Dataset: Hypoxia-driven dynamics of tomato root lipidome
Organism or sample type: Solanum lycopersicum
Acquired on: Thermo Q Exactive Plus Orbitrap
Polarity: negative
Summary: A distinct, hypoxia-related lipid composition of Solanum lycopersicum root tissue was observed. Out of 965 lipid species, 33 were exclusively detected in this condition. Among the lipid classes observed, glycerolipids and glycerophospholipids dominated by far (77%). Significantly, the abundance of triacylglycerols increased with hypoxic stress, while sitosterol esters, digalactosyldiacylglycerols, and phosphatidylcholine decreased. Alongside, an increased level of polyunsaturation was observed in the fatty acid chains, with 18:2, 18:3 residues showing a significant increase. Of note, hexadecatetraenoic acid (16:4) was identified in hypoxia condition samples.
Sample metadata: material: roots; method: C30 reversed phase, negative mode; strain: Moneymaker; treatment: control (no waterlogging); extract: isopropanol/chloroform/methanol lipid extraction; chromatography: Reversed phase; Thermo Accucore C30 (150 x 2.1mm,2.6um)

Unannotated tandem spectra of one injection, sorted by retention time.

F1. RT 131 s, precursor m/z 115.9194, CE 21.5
{"moz": [70.4121,70.4164,99.9244,115.9194],
 "intensity": [1,1,11,100]}

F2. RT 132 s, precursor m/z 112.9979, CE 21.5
{"moz": [68.9943],
 "intensity": [100]}

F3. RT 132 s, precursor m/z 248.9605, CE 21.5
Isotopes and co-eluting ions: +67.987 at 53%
{"moz": [112.9839],
 "intensity": [100]}

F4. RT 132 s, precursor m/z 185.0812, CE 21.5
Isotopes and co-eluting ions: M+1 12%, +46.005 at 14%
{"moz": [97.9137,99.9243,109.8438,123.0803,125.0958,138.8895,140.8986,141.0546,141.0909,141.9045,156.8937,185.0811],
 "intensity": [5,10,5,8,12,10,21,6,87,7,27,100]}

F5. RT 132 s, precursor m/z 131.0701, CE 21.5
{"moz": [59.0123,85.0644,87.0437,94.9674,99.9245,104.0013,113.0233,113.9249,131.0699],
 "intensity": [5,17,44,4,56,4,7,100,35]}

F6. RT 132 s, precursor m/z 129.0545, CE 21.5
{"moz": [57.0329,84.9372,84.9837,85.0280,99.9244,115.9192,129.0551],
 "intensity": [11,25,10,39,100,15,20]}

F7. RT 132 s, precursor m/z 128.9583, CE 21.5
{"moz": [84.9835,85.0281,99.9243,122.9944],
 "intensity": [33,45,100,22]}

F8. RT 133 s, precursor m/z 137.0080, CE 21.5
{"moz": [93.0332,99.9241,108.0197],
 "intensity": [100,18,20]}

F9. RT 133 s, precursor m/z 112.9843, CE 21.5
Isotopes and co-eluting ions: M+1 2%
{"moz": [68.9943,112.9843],
 "intensity": [100,10]}

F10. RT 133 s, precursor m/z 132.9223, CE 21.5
{"moz": [69.0164,100.9323,115.9194,116.9196,132.9222],
 "intensity": [13,9,100,5,20]}

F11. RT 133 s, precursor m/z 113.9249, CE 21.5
{"moz": [68.9943,69.9976,97.9299,113.9249],
 "intensity": [22,19,11,100]}

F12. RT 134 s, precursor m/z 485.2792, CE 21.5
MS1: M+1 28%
{"moz": [53.9210,67.9965,112.9845,161.8303,311.6853,360.1513,365.7699,485.2793],
 "intensity": [6,1,1,1,1,1,1,100]}

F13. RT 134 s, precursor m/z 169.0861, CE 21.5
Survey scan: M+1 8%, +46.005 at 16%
{"moz": [71.0487,97.0643,125.0597,125.0959,126.0991,134.8935,169.0862],
 "intensity": [6,6,5,100,5,8,35]}

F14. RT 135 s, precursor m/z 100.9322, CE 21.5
{"moz": [99.9244,100.8974,100.9031,100.9246,100.9322,100.9641,101.0225],
 "intensity": [33,1,1,36,100,1,1]}

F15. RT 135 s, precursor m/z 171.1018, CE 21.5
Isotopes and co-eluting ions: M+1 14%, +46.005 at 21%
{"moz": [97.9300,113.9247,114.9327,115.9192,120.8332,121.1058,127.0754,127.1117,171.1018],
 "intensity": [4,6,7,4,2,2,20,8,100]}

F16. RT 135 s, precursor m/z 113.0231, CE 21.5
{"moz": [68.9943],
 "intensity": [100]}

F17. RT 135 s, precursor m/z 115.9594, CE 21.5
{"moz": [69.0359,69.0401,99.9244,115.9583],
 "intensity": [40,22,100,7]}

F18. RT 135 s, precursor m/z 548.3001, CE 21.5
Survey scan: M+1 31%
{"moz": [279.2331,548.2999],
 "intensity": [100,36]}

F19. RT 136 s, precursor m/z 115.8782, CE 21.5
{"moz": [99.9244],
 "intensity": [100]}

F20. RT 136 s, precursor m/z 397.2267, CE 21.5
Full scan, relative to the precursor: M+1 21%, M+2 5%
{"moz": [70.4419,80.8803,294.8485,397.2267],
 "intensity": [5,1,1,100]}

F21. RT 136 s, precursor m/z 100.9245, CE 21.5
{"moz": [99.9243,100.8936,100.8997,100.9246,100.9322,100.9607,100.9672],
 "intensity": [36,1,1,39,100,1,1]}

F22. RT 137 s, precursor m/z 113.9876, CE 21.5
{"moz": [68.9943,69.9976,97.9299,113.9878],
 "intensity": [100,89,57,21]}

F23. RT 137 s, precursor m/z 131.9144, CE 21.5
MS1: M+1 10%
{"moz": [99.9243,100.9322,115.9194],
 "intensity": [9,6,100]}

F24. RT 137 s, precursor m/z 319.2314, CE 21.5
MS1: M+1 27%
{"moz": [116.1525,225.7986,243.8163,319.2314],
 "intensity": [1,2,4,100]}

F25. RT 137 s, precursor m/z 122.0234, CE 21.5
{"moz": [68.0774,94.0284,96.9988,122.0233],
 "intensity": [10,37,8,100]}

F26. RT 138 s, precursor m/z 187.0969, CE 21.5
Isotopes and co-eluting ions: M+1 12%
{"moz": [57.9740,59.0123,98.9377,99.9242,113.9250,115.9192,116.9271,125.0959,132.9827,141.1276,142.8965,142.9286,143.8979,158.8926,159.8928,169.0861,187.0969],
 "intensity": [2,3,3,3,4,3,6,43,2,2,4,2,3,6,8,2,100]}

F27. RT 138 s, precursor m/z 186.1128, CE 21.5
{"moz": [99.9241,125.0958,142.8969,143.0701,158.8920,168.8665,186.1126],
 "intensity": [5,67,4,4,12,4,100]}

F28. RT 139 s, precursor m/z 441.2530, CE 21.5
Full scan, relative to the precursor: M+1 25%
{"moz": [70.0450,70.0491,112.9843,154.8942,293.1793,441.2529],
 "intensity": [1,4,1,1,4,100]}

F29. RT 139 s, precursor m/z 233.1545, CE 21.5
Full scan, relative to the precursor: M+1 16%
{"moz": [83.0484,99.9242,180.8642,188.9426,233.1544],
 "intensity": [1,1,1,1,100]}

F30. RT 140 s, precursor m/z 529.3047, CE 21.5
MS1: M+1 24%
{"moz": [112.1240,113.0233,267.2277,279.2318,482.0269,482.1179,529.3048],
 "intensity": [1,2,1,2,1,1,100]}

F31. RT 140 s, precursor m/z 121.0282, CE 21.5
{"moz": [88.8638,94.0285,121.0282],
 "intensity": [2,3,100]}

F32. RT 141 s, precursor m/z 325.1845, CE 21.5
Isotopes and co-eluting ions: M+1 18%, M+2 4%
{"moz": [183.0132,325.1845],
 "intensity": [1,100]}

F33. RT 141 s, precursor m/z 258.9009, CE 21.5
{"moz": [99.9242,200.8583],
 "intensity": [5,100]}

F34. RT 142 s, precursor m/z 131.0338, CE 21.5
{"moz": [85.0644,87.0436,98.9378,99.9244,113.9249,131.0336],
 "intensity": [9,27,8,56,100,16]}

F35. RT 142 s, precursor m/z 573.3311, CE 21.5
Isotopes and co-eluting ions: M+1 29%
{"moz": [63.0390,186.1147,198.2393,381.3283,463.4921,573.3347],
 "intensity": [2,2,2,2,3,100]}

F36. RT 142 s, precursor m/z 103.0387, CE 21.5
{"moz": [57.0330,99.9243,100.9246,103.0387],
 "intensity": [31,12,100,40]}

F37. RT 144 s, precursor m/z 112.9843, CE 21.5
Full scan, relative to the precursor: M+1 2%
{"moz": [68.9943,112.9843],
 "intensity": [100,10]}

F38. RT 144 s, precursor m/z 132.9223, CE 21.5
{"moz": [69.0151,100.9322,115.9194,116.9197,132.9222],
 "intensity": [13,8,100,4,19]}

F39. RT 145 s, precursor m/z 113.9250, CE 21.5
{"moz": [63.9704,68.9943,69.9976,97.9298,113.9249],
 "intensity": [1,18,15,10,100]}

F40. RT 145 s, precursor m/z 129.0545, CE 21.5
{"moz": [52.0461,58.0102,84.9373,84.9837,85.0280,99.9243,101.0228,129.0542],
 "intensity": [22,20,29,55,58,100,28,44]}

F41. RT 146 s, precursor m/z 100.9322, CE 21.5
{"moz": [99.9244,100.8977,100.9247,100.9322,100.9635],
 "intensity": [28,1,30,100,1]}

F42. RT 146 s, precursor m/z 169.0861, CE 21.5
{"moz": [71.0487,125.0595,125.0959,169.0862],
 "intensity": [9,8,100,36]}

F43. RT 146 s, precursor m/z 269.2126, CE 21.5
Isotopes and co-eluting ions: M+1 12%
{"moz": [51.0606,184.8551,261.3152,269.2122],
 "intensity": [2,4,3,100]}

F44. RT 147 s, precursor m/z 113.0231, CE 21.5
{"moz": [68.9942],
 "intensity": [100]}

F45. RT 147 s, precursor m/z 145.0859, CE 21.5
{"moz": [99.9243,100.9322,101.9323,115.9194,116.9196,116.9273],
 "intensity": [9,87,7,100,10,5]}

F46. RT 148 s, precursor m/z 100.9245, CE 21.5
{"moz": [99.9244,100.9022,100.9246,100.9322,100.9660],
 "intensity": [35,1,40,100,1]}

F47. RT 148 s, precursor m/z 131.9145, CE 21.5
{"moz": [99.9243,100.9321,115.9194],
 "intensity": [12,5,100]}

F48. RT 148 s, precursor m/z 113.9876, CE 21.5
{"moz": [68.9942,69.0400,69.9976,94.0633,97.9298,113.9876],
 "intensity": [94,5,100,6,62,19]}

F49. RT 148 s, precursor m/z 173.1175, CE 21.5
{"moz": [59.0124,85.9452,99.9244,100.9322,101.9402,111.0802,115.9194,116.9272,129.8778,129.9351,173.1172],
 "intensity": [5,9,95,33,5,28,93,100,7,17,34]}

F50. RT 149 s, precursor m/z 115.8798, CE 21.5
{"moz": [99.9243,115.8823],
 "intensity": [100,5]}

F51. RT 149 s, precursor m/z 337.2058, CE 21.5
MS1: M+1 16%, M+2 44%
{"moz": [69.7252,246.8242,337.2057],
 "intensity": [2,1,100]}

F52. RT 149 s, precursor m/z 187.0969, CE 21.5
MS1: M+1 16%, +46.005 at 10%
{"moz": [98.9380,99.9244,107.0505,113.9248,115.9188,116.9273,125.0959,126.0993,129.9343,141.1277,142.8974,143.0707,143.8977,158.8925,159.8928,169.0864,187.0969],
 "intensity": [2,5,2,8,3,3,42,3,2,2,4,2,5,8,10,3,100]}

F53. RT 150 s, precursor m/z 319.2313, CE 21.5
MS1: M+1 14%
{"moz": [70.9482,79.9568,243.8161,319.2314],
 "intensity": [6,1,1,100]}

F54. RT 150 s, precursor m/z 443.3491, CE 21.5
{"moz": [51.5102,60.3344,69.0712,76.6592,97.2666,102.0545,102.2084,390.6637],
 "intensity": [5,5,100,4,8,36,5,4]}

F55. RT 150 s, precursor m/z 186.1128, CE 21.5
{"moz": [99.9242,115.9196,125.0958,139.1245,139.8881,141.9043,142.8968,158.8923,186.1128],
 "intensity": [7,5,64,4,8,6,5,14,100]}

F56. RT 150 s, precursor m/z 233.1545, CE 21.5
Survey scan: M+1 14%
{"moz": [70.0478,83.0487,153.9823,188.9418,233.1544],
 "intensity": [8,1,1,2,100]}

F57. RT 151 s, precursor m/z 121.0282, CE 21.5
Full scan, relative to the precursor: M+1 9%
{"moz": [94.0286,101.1099,121.0282],
 "intensity": [3,2,100]}

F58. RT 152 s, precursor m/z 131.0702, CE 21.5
{"moz": [85.0645,87.0437,99.9244,113.9249,131.0700],
 "intensity": [14,30,55,100,15]}

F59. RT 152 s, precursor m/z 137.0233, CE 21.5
{"moz": [93.0333,137.0235],
 "intensity": [79,100]}

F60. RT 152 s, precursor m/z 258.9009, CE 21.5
{"moz": [99.9242,200.8583],
 "intensity": [4,100]}

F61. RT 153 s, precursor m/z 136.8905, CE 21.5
{"moz": [69.1471,69.1511,69.2252,74.4271,85.2458,93.0333,97.2634,97.2690,107.2395,136.8906],
 "intensity": [4,30,1,1,1,7,2,2,2,100]}

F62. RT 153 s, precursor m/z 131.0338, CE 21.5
{"moz": [70.0857,85.0642,87.0437,98.9377,99.9244,113.9249,131.0341],
 "intensity": [40,7,21,4,50,100,8]}

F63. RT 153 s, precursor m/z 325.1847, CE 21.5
{"moz": [74.0352,174.9540,175.8651,233.0137,272.8717,325.1830],
 "intensity": [7,7,17,9,7,100]}

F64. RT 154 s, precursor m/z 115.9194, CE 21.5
{"moz": [70.4135,99.9244,115.9194],
 "intensity": [2,11,100]}

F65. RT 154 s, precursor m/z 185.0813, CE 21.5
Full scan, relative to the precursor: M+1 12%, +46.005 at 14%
{"moz": [57.9298,71.0258,71.0301,99.9244,113.0771,121.8612,123.0806,139.8885,140.8990,141.0909,141.9036,156.8939,167.9859,185.0809],
 "intensity": [7,19,28,11,8,7,13,8,29,100,13,38,8,65]}

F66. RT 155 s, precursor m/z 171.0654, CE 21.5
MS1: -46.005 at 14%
{"moz": [97.9296,114.9326,127.0752,127.1115,171.0649],
 "intensity": [14,24,100,29,64]}

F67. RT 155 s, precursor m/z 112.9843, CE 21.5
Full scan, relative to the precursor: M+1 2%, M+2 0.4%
{"moz": [68.9943,112.9843],
 "intensity": [100,10]}

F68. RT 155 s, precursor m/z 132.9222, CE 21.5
{"moz": [100.9323,115.9194,132.9222],
 "intensity": [8,100,18]}

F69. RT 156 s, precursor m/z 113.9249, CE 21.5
{"moz": [56.0767,68.9943,69.9976,97.9299,113.9249],
 "intensity": [1,13,11,11,100]}

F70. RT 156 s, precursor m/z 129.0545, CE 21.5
{"moz": [65.0219,69.0475,69.0517,84.9373,84.9837,85.0281,99.9244,103.8931,124.9411,129.0543],
 "intensity": [6,50,100,7,13,14,26,6,6,7]}

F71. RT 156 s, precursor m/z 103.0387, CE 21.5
{"moz": [57.0330,99.9243,100.9245,103.0387],
 "intensity": [35,18,100,31]}

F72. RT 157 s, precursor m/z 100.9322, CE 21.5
{"moz": [99.9244,100.8986,100.9246,100.9322,100.9623],
 "intensity": [33,1,37,100,1]}

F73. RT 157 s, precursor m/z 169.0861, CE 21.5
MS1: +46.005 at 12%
{"moz": [71.0488,97.0642,125.0599,125.0959,134.8937,169.0862],
 "intensity": [4,6,4,100,9,41]}

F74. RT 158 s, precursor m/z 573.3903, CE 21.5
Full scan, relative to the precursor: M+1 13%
{"moz": [57.0421,288.2926,513.3693],
 "intensity": [6,88,100]}
